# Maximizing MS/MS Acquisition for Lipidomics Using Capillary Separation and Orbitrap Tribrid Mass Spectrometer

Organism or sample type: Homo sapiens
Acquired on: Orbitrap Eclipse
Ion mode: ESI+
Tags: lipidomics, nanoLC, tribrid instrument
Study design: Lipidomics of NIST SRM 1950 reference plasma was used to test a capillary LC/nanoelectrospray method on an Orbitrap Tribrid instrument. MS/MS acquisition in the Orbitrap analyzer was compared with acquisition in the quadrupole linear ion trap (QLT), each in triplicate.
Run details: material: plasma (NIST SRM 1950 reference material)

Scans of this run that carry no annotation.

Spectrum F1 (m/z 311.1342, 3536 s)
strong (>30%): 91.0569 239.0941
medium (5-30%): 57.0696 109.0676 225.0421
weak (<5%): 118.8820 150.1506 175.1568 227.0216 304.7021

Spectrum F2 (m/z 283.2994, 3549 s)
strong (>30%): 88.0753 142.0856
medium (5-30%): 55.0177

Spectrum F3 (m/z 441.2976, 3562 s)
strong (>30%): 99.0437
medium (5-30%): 352.1142 441.3007
weak (<5%): 126.8690

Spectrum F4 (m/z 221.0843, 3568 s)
strong (>30%): 91.0572 149.0231
medium (5-30%): 93.0540
weak (<5%): 45.0335 92.0564 121.1008

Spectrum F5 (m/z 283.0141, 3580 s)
strong (>30%): 88.0752 142.0855
medium (5-30%): 55.0176

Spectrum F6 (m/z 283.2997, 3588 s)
strong (>30%): 88.0754 142.0857
medium (5-30%): 55.0177

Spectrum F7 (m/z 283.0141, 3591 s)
strong (>30%): 88.0753 142.0856
medium (5-30%): 55.0177

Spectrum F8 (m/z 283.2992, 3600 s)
strong (>30%): 88.0753 142.0856
medium (5-30%): 55.0177
